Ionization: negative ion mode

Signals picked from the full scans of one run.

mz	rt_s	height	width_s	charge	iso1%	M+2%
959.663	1032	5.1e1	9	-	-	-
561.504	1032	4.5e1	10	-	-	-
1063.772	1032	3.9e1	8	-	-	-
809.617	1032	3.5e1	9	-	-	-
971.687	1032	2.7e1	4	-	-	-
701.516	1032	9.1e1	7	-	-	-
709.551	1032	6.6e1	8	-	-	-
946.676	1032	5.1e1	3	-	-	-
947.641	1032	4.8e1	5	-	-	-
453.324	1032	4.7e1	4	-	-	-
939.643	1032	4.1e1	5	-	-	-
467.323	1033	1.0e2	6	-	-	-
818.596	1033	9.2e1	10	-	-	-
874.629	1033	9.2e1	8	-	-	-
803.571	1033	6.2e1	6	-	-	-
948.659	1033	3.5e1	3	-	-	-
930.674	1034	5.6e1	9	-	-	-
172.832	1034	3.5e1	9	-	-	-
631.529	1034	2.6e1	5	-	-	-
989.647	1034	2.2e1	6	-	-	-
789.570	1034	8.9e1	6	-	-	-
714.507	1034	8.3e1	24	-	-	-
872.644	1034	5.9e1	5	-	-	-
796.589	1034	4.6e1	4	-	-	-
926.646	1034	4.3e1	3	-	-	-
941.668	1034	3.2e1	4	-	-	-
1180.849	1035	1.1e2	11	1	58	-
843.598	1035	8.8e1	8	-	-	-
727.497	1035	8.6e1	3	-	-	-
529.435	1035	7.9e1	4	-	-	-
879.601	1035	5.1e1	6	-	-	-
951.646	1035	4.7e1	6	-	-	-
914.637	1035	4.3e1	4	-	-	-
905.668	1035	7.2e1	17	-	-	-
170.832	1035	5.0e1	4	-	-	-
958.674	1035	4.9e1	8	-	-	-
966.668	1035	3.9e1	5	-	-	-
783.595	1035	3.7e1	5	-	-	-
807.613	1035	3.2e1	4	-	-	-
956.668	1035	3.2e1	5	-	-	-
963.640	1035	2.9e1	3	-	-	-
749.571	1035	2.7e1	3	-	-	-
635.506	1035	2.7e1	4	-	-	-
201.804	1035	2.4e1	5	-	-	-
293.178	1035	2.1e1	4	-	-	-
595.490	1035	1.7e1	4	-	-	-
695.513	1036	6.9e1	5	-	-	-
805.601	1036	6.4e1	9	-	-	-
1036.698	1036	5.0e1	8	-	-	-
743.510	1036	4.8e1	6	-	-	-
994.692	1036	4.8e1	10	-	-	-
927.642	1036	3.9e1	8	-	-	-
643.430	1036	3.5e1	5	-	-	-
835.601	1036	3.1e1	4	-	-	-
1077.775	1036	2.6e1	4	-	-	-
646.500	1036	2.4e1	5	-	-	-
741.515	1036	8.7e1	16	-	-	-
857.610	1036	5.6e1	4	-	-	-
837.603	1036	2.4e1	4	-	-	-
349.240	1037	7.7e1	8	-	-	-
957.678	1037	6.6e1	4	-	-	-
656.509	1037	6.4e1	13	1	61	-
493.335	1037	4.3e1	3	-	-	-
763.585	1037	4.0e1	7	-	-	-
611.488	1037	3.5e1	4	-	-	-
696.527	1037	3.5e1	5	-	-	-
972.680	1037	3.1e1	4	-	-	-
1008.700	1037	2.8e1	4	-	-	-
674.482	1037	2.5e1	4	-	-	-
843.613	1037	8.0e1	4	-	-	-
721.524	1037	6.3e1	3	-	-	-
723.554	1037	4.8e1	9	-	-	-
959.683	1037	4.3e1	4	-	-	-
651.491	1037	4.2e1	4	-	-	-
961.615	1037	3.4e1	10	-	-	-
820.627	1037	2.8e1	3	-	-	-
963.691	1037	2.6e1	5	-	-	-
701.512	1038	8.5e1	12	-	-	-
947.657	1038	5.0e1	3	-	-	-
897.621	1038	3.8e1	6	-	-	-
438.351	1038	2.6e1	5	-	-	-
725.541	1038	1.1e2	9	-	-	-
681.511	1038	9.9e1	7	1	53	-
711.533	1038	9.8e1	9	-	-	-
944.668	1038	5.6e1	6	-	-	-
1035.700	1038	5.3e1	2	-	-	-
953.637	1038	4.5e1	5	-	-	-
1021.716	1038	3.4e1	8	-	-	-
610.506	1038	1.9e1	3	-	-	-
600.458	1038	1.8e1	6	-	-	-
958.688	1039	5.0e1	8	-	-	-
654.522	1039	2.8e1	5	-	-	-
934.671	1039	4.7e1	11	-	-	-
921.671	1040	6.4e1	5	-	-	-
796.595	1040	4.4e1	6	-	-	-
935.639	1040	4.3e1	10	-	-	-
673.533	1040	4.1e1	2	-	-	-
1037.727	1040	3.6e1	7	-	-	-
761.579	1040	3.5e1	6	-	-	-
1063.750	1040	3.4e1	5	-	-	-
869.620	1040	3.0e1	7	-	-	-
757.550	1040	3.0e1	5	-	-	-
744.523	1040	2.5e1	4	-	-	-
907.658	1040	5.2e1	4	-	-	-
986.619	1040	5.0e1	6	-	-	-
935.657	1040	4.2e1	6	-	-	-
649.520	1040	3.0e1	4	-	-	-
722.545	1040	3.0e1	5	-	-	-
966.672	1040	2.9e1	9	-	-	-
168.840	1040	2.6e1	6	-	-	-
118.902	1040	2.3e1	3	-	-	-
957.666	1041	6.1e1	4	-	-	-
723.541	1041	5.6e1	9	-	-	-
867.588	1041	4.9e1	7	-	-	-
1007.687	1041	3.9e1	5	-	-	-
1009.708	1041	2.7e1	11	-	-	-
825.614	1041	2.6e1	6	-	-	-
878.657	1041	2.6e1	6	-	-	-
1077.791	1041	2.5e1	4	-	-	-
822.615	1041	2.3e1	7	-	-	-
896.628	1041	2.2e1	6	-	-	-
962.655	1041	2.0e1	6	-	-	-
828.600	1041	6.6e1	6	-	-	-
930.667	1041	5.7e1	7	-	-	-
790.569	1041	4.1e1	6	-	-	-
950.650	1041	2.7e1	10	-	-	-
479.333	1042	1.1e2	6	-	-	-
818.610	1042	5.6e1	5	-	-	-
857.611	1042	5.3e1	4	-	-	-
863.607	1042	5.2e1	5	-	-	-
759.558	1042	5.0e1	3	-	-	-
174.830	1042	2.8e1	11	-	-	-
395.257	1042	1.9e1	2	-	-	-
962.625	1042	1.9e1	5	-	-	-
691.542	1042	6.9e1	12	-	-	-
933.681	1042	6.6e1	3	-	-	-
951.666	1042	5.1e1	7	-	-	-
791.573	1042	4.9e1	3	-	-	-
709.533	1042	4.4e1	5	-	-	-
914.650	1042	4.0e1	12	-	-	-
559.506	1042	2.9e1	6	-	-	-
561.472	1042	2.5e1	6	-	-	-
776.570	1042	2.4e1	6	-	-	-
234.818	1042	2.4e1	6	-	-	-
833.626	1043	6.3e1	7	-	-	-
803.572	1043	5.9e1	4	-	-	-
953.651	1043	5.0e1	4	-	-	-
819.606	1043	5.0e1	5	-	-	-
657.506	1043	4.8e1	5	-	-	-
925.648	1043	4.4e1	10	1	80	-
956.671	1043	4.0e1	6	-	-	-
804.560	1043	3.9e1	7	-	-	-
1077.774	1043	2.7e1	5	-	-	-
713.188	1043	2.1e1	3	-	-	-
827.594	1043	9.9e1	14	-	-	-
937.636	1043	9.9e1	13	-	-	-
929.663	1043	7.5e1	16	-	-	-
136.861	1043	6.2e1	7	-	-	-
495.322	1043	6.2e1	4	-	-	-
529.437	1043	5.1e1	8	-	-	-
172.831	1043	4.8e1	16	-	-	-
910.638	1043	3.4e1	3	-	-	-
947.642	1044	5.1e1	4	-	-	-
987.591	1044	4.9e1	4	-	-	-
168.835	1044	4.0e1	4	-	-	-
735.527	1044	3.4e1	4	-	-	-
1020.708	1044	3.2e1	3	-	-	-
798.582	1044	3.1e1	6	-	-	-
952.685	1044	3.0e1	3	-	-	-
581.495	1044	2.7e1	3	-	-	-
694.532	1044	2.9e1	6	-	-	-
782.605	1044	2.1e1	7	-	-	-
938.646	1045	6.3e1	33	1	71	-
692.544	1045	3.8e1	4	-	-	-
935.666	1045	3.1e1	2	-	-	-
853.620	1045	2.5e1	4	-	-	-
123.905	1045	2.2e1	9	-	-	-
954.643	1045	3.8e1	5	-	-	-
775.578	1045	3.6e1	7	-	-	-
483.323	1045	3.0e1	5	-	-	-
993.679	1045	2.8e1	5	-	-	-
589.516	1045	2.4e1	4	-	-	-
689.501	1045	2.2e1	6	-	-	-
695.532	1046	6.6e1	14	1	60	-
1053.571	1046	3.7e1	5	-	-	-
645.509	1046	3.0e1	9	-	-	-
505.340	1046	2.6e1	3	-	-	-
858.590	1046	1.7e1	3	-	-	-
908.657	1046	4.7e1	4	-	-	-
961.644	1046	3.8e1	8	-	-	-
792.586	1046	2.8e1	4	-	-	-
855.621	1047	2.6e1	4	-	-	-
1012.547	1047	1.9e1	4	-	-	-
1027.672	1047	5.5e1	5	-	-	-
164.836	1047	4.6e1	28	-	-	-
485.289	1047	4.4e1	9	-	-	-
844.605	1047	3.7e1	8	-	-	-
615.457	1047	3.0e1	3	-	-	-
1020.692	1047	3.0e1	4	-	-	-
1037.682	1047	2.8e1	4	-	-	-
